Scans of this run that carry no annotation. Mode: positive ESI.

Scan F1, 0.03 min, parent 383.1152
strong (>30%): 311.2049 355.0027 364.2450 365.1657
medium (5-30%): 282.2386 283.1061 300.2087 309.1635 321.2050 323.1951 325.1674 327.1966 337.2128 339.1755 350.1888 351.2135 366.1390 373.9185

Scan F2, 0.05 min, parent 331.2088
strong (>30%): 273.1087 313.1208
medium (5-30%): 132.9399 147.0717 163.0475 175.0302 215.1811 219.0833 242.2352 252.9107 254.9073 270.2998 285.2379 287.1334 299.0570 312.3368 314.0873 322.3372

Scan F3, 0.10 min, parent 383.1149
strong (>30%): 337.1262 339.1348 355.1572 365.2895 366.2638 373.8731
medium (5-30%): 196.0760 268.0556 284.1744 300.1837 311.1379 323.2379 327.2573 336.2128 338.3508 347.1839 350.3492 351.1675

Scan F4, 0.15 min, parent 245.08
strong (>30%): 86.0263 217.1682 227.1801
medium (5-30%): 84.0086 84.9680 130.0170 140.0400 147.0711 170.9962 180.9950 184.9588 186.9450 199.1734 200.1588 209.0688 213.1014 228.0990 236.0443

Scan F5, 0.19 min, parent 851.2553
strong (>30%): 509.1232 527.1705 671.1654 689.1631 791.1652
medium (5-30%): 347.1623 365.1121 510.2119 528.2502 629.1632 672.2570 690.1925 731.2018 792.2303 833.2032
weak (<5%): 467.1108

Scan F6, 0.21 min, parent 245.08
strong (>30%): 85.9602 217.0819 226.1946 227.1387
medium (5-30%): 85.0596 115.1427 128.9953 130.1399 148.0243 155.1000 170.8983 184.9839 199.1877 208.9622 212.9813 228.0726 235.9829 236.7416

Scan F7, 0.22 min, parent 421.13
strong (>30%): 321.1001
medium (5-30%): 146.9292 202.9415 221.1013 402.1420 403.1602
weak (<5%): 412.3429

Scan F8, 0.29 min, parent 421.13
strong (>30%): 321.0733
medium (5-30%): 146.8651 202.9609 220.9503 402.1896 403.1298 412.3183

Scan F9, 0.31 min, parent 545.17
strong (>30%): 526.2426 527.2438 535.4152
medium (5-30%): 256.2241 341.3807 376.1637 412.2265 416.2344 425.3473 431.2105 443.3730 480.4528 485.3087 498.3469 499.2744 500.2666 508.2270 528.2064

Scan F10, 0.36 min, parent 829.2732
strong (>30%): 810.3821 811.3514
medium (5-30%): 600.2505 666.3975 681.9928 723.2636 743.3826 747.4977 767.2821 782.1975 784.4039 785.5675 792.1774 793.3018 796.3180 797.5553 812.4563 819.5941

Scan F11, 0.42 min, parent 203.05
strong (>30%): 85.9915 142.9526 157.0106 185.0419
medium (5-30%): 69.9119 112.9484 116.0376 121.0636 132.1197 147.0111 155.0108 161.0501 170.9398 173.1005 175.0382 186.0916
weak (<5%): 129.0273 159.0773

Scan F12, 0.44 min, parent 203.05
strong (>30%): 156.9488 185.0093
medium (5-30%): 69.9527 84.8932 85.9619 112.9736 116.0035 132.1123 141.0658 157.9846 161.0514 171.0664 173.1156 174.9511 193.9460
weak (<5%): 186.0025

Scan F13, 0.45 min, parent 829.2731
strong (>30%): 810.3448 811.3276
medium (5-30%): 613.3589 681.5026 699.3305 714.1625 738.7074 767.3813 768.4978 783.8635 784.4840 785.3666 792.2712 793.5150 796.2206 797.3512 812.4828 819.3519

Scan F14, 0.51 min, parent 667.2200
strong (>30%): 634.5045 648.2384 649.2731 657.4590
medium (5-30%): 537.3100 549.3568 551.2971 604.4268 609.2275 610.2579 620.4987 621.2935 622.2589 623.2502 630.1770 635.4890 638.6191 639.4186

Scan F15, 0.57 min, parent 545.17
strong (>30%): 526.1851 527.2052
medium (5-30%): 341.2269 376.2137 397.2041 412.1438 413.1819 416.2209 429.1832 431.2433 473.0693 485.3954 498.3595 500.2572 508.4449 509.3771 528.3127 535.3484

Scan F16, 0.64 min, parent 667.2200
strong (>30%): 648.2197 649.2186
medium (5-30%): 451.2554 505.2819 535.2349 538.1669 549.1661 551.1326 552.1080 612.1724 622.4240 623.3291 630.2201 634.3687 635.3865 650.2258 657.2583 658.0975

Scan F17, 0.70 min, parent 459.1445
strong (>30%): 245.0636 366.1258 384.1602 399.3000 440.1876 441.1631 449.5461 450.3875
medium (5-30%): 229.1209 244.1019 340.1412 381.3937 383.3808 385.0670 398.4492 400.3217 415.1813 442.2489

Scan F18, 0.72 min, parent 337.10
strong (>30%): 319.1345 327.9218
medium (5-30%): 112.0386 173.1545 174.9858 180.0453 194.1160 206.1561 216.9759 220.1661 257.1663 272.2708 277.1087 291.1907 301.0036 309.1272 318.3363 327.1672

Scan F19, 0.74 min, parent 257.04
strong (>30%): 88.0107 102.0314 239.0995 240.0855 247.7731
medium (5-30%): 89.0240 102.9961 116.0028 117.0450 173.0525 184.0739 197.1351 200.0942 210.0969 214.1866 215.1637 224.0555 238.1434

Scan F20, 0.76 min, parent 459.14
strong (>30%): 245.0867 384.1545 399.2645 440.2538 441.1573 449.5230
medium (5-30%): 229.1394 230.0829 244.0892 340.1313 366.0902 381.2699 385.0858 398.2585 400.2582 415.1652 442.1865 450.4293

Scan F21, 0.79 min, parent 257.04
strong (>30%): 87.9574 101.9495 115.9408 239.0574 240.1763 248.2980
medium (5-30%): 88.9310 103.0279 130.1346 144.0515 172.1386 184.0164 196.1400 197.1890 210.0510 211.0134 224.1729 238.0741

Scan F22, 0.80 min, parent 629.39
strong (>30%): 467.2217 507.1780 509.1204 569.2209 610.2871 611.2111 619.5508
medium (5-30%): 261.1584 347.1114 409.1428 497.1468 513.4196 529.3776 570.3909 584.3762 592.3971 596.3759 612.3458

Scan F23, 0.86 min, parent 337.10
strong (>30%): 318.1614 319.0657 328.2959
medium (5-30%): 175.0004 180.1141 194.0905 206.0604 208.0467 217.0890 220.0866 247.0896 257.0581 264.1183 277.0363 291.1240 301.0292 305.2257 320.1629

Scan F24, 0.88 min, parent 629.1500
strong (>30%): 467.2695 569.2548 610.2631 611.1843
medium (5-30%): 347.1533 409.1440 482.3042 499.2809 507.2348 508.7145 509.3149 513.3198 568.4310 570.1879 584.3569 592.0992 619.2374 619.9155

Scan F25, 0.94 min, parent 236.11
strong (>30%): 111.0427 163.1257 190.0163 208.0736 218.0942 219.0736 226.7922
medium (5-30%): 79.0873 86.0992 110.0504 162.0342 166.0413 167.0519 180.1293 184.8596 190.9196 191.9074 192.8878

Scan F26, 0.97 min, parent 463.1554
strong (>30%): 353.2185 444.1966 445.1271 453.4673
medium (5-30%): 316.1033 337.1357 343.1263 347.1403 403.0619 417.2914 418.2408 419.2138 426.1769 427.1763 430.1603 431.3315 446.1999 454.3708

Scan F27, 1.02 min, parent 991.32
strong (>30%): 946.3915 972.3595 973.3477
medium (5-30%): 756.2617 819.7954 827.2352 847.5283 923.0886 928.4155 931.0780 932.1705 947.4302 949.9138 954.7108 959.3026 962.4373 974.3557 975.4086

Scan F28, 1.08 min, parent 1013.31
strong (>30%): 671.1863 689.1681 833.2009 851.1953 953.1979 954.1759
medium (5-30%): 347.0816 509.1298 527.1783 629.2036 672.1707 690.1842 791.1963 834.1879 852.2191 893.1792 995.2389
weak (<5%): 510.2195

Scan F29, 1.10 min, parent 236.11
strong (>30%): 161.9743 163.0674 167.0633 208.0730 218.0350
medium (5-30%): 109.9140 110.9844 138.0143 159.1457 165.8593 179.9265 189.9440 190.9473 192.0340 218.7592 220.1076 226.9331 230.2660

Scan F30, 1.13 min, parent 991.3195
strong (>30%): 947.1793 972.2073 973.2537 974.2738
medium (5-30%): 762.2442 857.7384 893.4135 900.9421 932.3188 937.4454 946.1505 950.7297 954.5897 955.4432 959.4802 968.5797 969.4541 976.6577

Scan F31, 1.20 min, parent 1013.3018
strong (>30%): 671.1693 689.1827 833.2196 851.2074 953.1978 954.1957
medium (5-30%): 347.1603 509.1105 527.1703 629.1622 672.1911 690.1797 791.2297 834.2025 852.2186 893.1862 995.1725
weak (<5%): 510.1539

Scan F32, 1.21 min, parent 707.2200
strong (>30%): 587.2944 674.3699 688.3010 689.2272
medium (5-30%): 502.1538 544.1907 545.2296 559.3123 591.2886 607.1964 647.2038 662.3531 663.3224 670.3925 675.4202 690.2174 697.3462 698.1410

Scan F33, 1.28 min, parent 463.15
strong (>30%): 353.2630 444.2047 445.1334 453.4371 454.3315
medium (5-30%): 241.0653 245.0775 316.1404 337.1750 343.1602 347.1259 418.2675 419.2400 426.2010 427.1150 431.3076 446.1020 450.7230

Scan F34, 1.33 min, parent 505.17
strong (>30%): 391.2829 472.2756 486.2720 487.2058
medium (5-30%): 281.1034 283.0903 331.1806 417.2874 442.2334 445.3234 459.1689 460.2650 461.2586 462.4441 473.3774 488.0316 495.3002 496.2195

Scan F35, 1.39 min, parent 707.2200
strong (>30%): 688.3682 689.2317 697.6298
medium (5-30%): 507.3503 525.2822 544.1611 545.2688 578.1866 587.3698 591.5448 625.7885 648.1876 662.2094 663.2743 670.3618 674.3701 675.2490 690.1127

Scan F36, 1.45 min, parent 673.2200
strong (>30%): 509.1508 510.1340 511.1402
medium (5-30%): 331.1924 347.0657 348.0842 349.0702 493.1231 508.4378 613.1621 628.2511 654.3619 655.2933 663.5182
weak (<5%): 521.9892 656.2253

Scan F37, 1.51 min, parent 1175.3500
strong (>30%): 833.3044 851.2174 995.2163 1013.1959 1115.1951
medium (5-30%): 509.1360 527.1859 671.1815 689.1953 791.2297 953.2268 1055.1913 1157.2039

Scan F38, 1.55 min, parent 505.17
strong (>30%): 283.1258 473.2428 486.4810 487.2276 496.0600
medium (5-30%): 281.0222 343.0352 358.0891 365.2104 390.3472 417.0676 445.1899 459.0358 461.3282 469.1167 488.2564 493.4423 495.4290

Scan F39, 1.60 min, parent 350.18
strong (>30%): 304.2565 331.1348 332.0862 340.3599
medium (5-30%): 187.0755 194.0647 207.1053 210.0385 227.1288 230.1388 276.1000 288.1423 303.2714 305.1334 306.0599 318.3290 322.0815 341.3251

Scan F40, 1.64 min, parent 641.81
strong (>30%): 623.2707 624.2765 632.0092
medium (5-30%): 479.1165 512.1862 521.1135 526.0782 554.4717 579.3320 581.1365 583.2675 595.2313 597.2745 605.2330 609.4911 611.1786 618.7373 622.5949

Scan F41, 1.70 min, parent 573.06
strong (>30%): 451.0772 554.2535 555.2526 563.4030
medium (5-30%): 233.0341 266.0844 346.1324 381.1350 425.3063 443.1605 457.0887 461.1794 512.3534 528.1653 536.2313 537.2157 540.3322 556.2947

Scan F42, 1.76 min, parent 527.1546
strong (>30%): 347.1853 365.1628 467.1141
medium (5-30%): 348.1296 366.1920 468.1457 509.1177 510.1248

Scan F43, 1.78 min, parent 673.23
strong (>30%): 509.1191 510.1191
medium (5-30%): 347.0642 348.0490 349.0694 493.1500 511.1425 654.3047 655.2896 663.0871
weak (<5%): 508.4324 613.1962 628.3346

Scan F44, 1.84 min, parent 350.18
strong (>30%): 210.0971 304.2243 331.2249 332.1117 341.3469
medium (5-30%): 187.0980 192.0736 207.1254 227.0694 230.0708 276.2239 288.1214 290.1360 303.1746 306.2078 321.0547 322.0977 333.0945

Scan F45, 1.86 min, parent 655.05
strong (>30%): 636.2403 637.2123
medium (5-30%): 348.1899 379.4319 509.1700 510.1357 527.2736 542.0031 610.4451 611.3325 616.5121 618.1799 619.2864 622.3346 623.2017 638.1168 644.9377 645.7777

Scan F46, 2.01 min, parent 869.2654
strong (>30%): 706.1761 808.0974 850.2559 851.2327
medium (5-30%): 544.2233 688.1951 689.1621 705.1437 707.1911 748.0857 809.1888 824.2789 825.2927 832.3392 833.3096 836.4850 837.3394 852.3207

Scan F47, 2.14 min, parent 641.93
strong (>30%): 597.3302 609.2700 623.2231 624.2933 632.0682
medium (5-30%): 453.2747 479.1602 495.1577 513.2520 521.0468 525.3076 526.2188 569.2810 581.3383 583.3108 595.2625 596.3952 605.2150

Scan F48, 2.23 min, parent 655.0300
strong (>30%): 622.3666 636.3578 637.2617 645.0307
medium (5-30%): 474.1806 509.0870 510.1221 523.9462 539.3235 542.1064 595.3225 596.3198 597.3228 609.3033 610.2964 611.3615 623.3569 635.7577

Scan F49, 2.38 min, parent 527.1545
strong (>30%): 347.1901 365.1841 467.1185
medium (5-30%): 348.1920 366.1204 468.2079 509.1174
weak (<5%): 510.1207

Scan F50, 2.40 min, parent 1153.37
strong (>30%): 866.9462 922.5593 981.5692 1108.0823 1109.4319 1134.7391 1135.5724
medium (5-30%): 677.2537 748.3604 780.8729 949.4463 975.6110 1025.5961 1035.6718 1039.1870 1065.3944 1089.4847 1127.1399

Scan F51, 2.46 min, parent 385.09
strong (>30%): 287.0573 324.9051 367.0423 376.3311
medium (5-30%): 251.2533 253.0665 272.9529 276.9051 286.1486 295.0029 298.2757 339.1514 341.1281 349.1262 353.3187 357.1319 366.1090 368.2054

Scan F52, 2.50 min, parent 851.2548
strong (>30%): 509.1584 527.1777 671.1874 689.1617 791.1741
medium (5-30%): 347.1095 365.1116 510.1870 528.1978 629.2001 672.1928 690.1754 731.1995 792.1556 833.1985
weak (<5%): 467.1591 834.1893

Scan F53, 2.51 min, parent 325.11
strong (>30%): 279.1215 281.2591 307.1385
medium (5-30%): 122.9444 165.9532 212.0951 251.1470 252.2102 265.0358 282.2677 287.1315 288.9487 292.1111 293.1540 297.0804 308.0891 316.3811 318.9567

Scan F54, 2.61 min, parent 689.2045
strong (>30%): 509.1923 527.2113 629.1693
medium (5-30%): 347.1451 365.1541 510.1837 528.1735 630.1555 671.1433

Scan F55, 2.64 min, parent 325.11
strong (>30%): 281.2349 306.3787 307.1387
medium (5-30%): 165.9955 212.0762 226.0437 237.1334 251.1197 251.9968 267.1235 279.1342 282.2270 287.1401 293.1281 296.2796 297.0129 308.1048 316.3343

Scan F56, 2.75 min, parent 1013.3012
strong (>30%): 671.1858 689.1948 833.1757 851.1957 953.2196 954.2001
medium (5-30%): 347.0640 509.1130 510.1451 527.1515 672.1803 690.1948 834.1638 852.2062 853.3212 893.1660 955.1824 995.2052

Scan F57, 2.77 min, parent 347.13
strong (>30%): 128.9695 184.9350 328.3909 329.1304
medium (5-30%): 146.9695 203.1008 249.0591 287.1547 300.2982 301.1233 303.1759 311.2150 315.2090 317.1340 319.1273 330.1595 338.1873 338.8102

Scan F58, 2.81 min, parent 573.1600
strong (>30%): 233.0718 451.0313 554.2505 555.2225
medium (5-30%): 331.2551 346.0729 380.9199 426.2952 439.1310 443.0575 457.0235 459.3183 461.1301 512.2916 528.2906 540.2841 556.3125 563.2580

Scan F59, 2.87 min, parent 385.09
strong (>30%): 287.0921 294.8594 324.9133 366.3630 367.1289
medium (5-30%): 252.0444 253.1066 272.9853 276.9565 286.2151 327.3185 339.1127 341.2169 349.1422 353.0866 357.0275 368.1090 376.4268

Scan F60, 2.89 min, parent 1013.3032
strong (>30%): 671.1864 689.1797 833.2216 851.2015 953.2097 954.2074
medium (5-30%): 347.0761 509.1624 527.1858 629.1709 672.1652 690.1803 834.1982 852.2126 853.2850 893.2211 955.1913 995.2002

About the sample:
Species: Aspergillus flavus
Instrument: LTQ FT
Extract: acetonitrile:water
Treatment: monoculture (grown alone)
Dataset: Peanut Pathogen Interactions
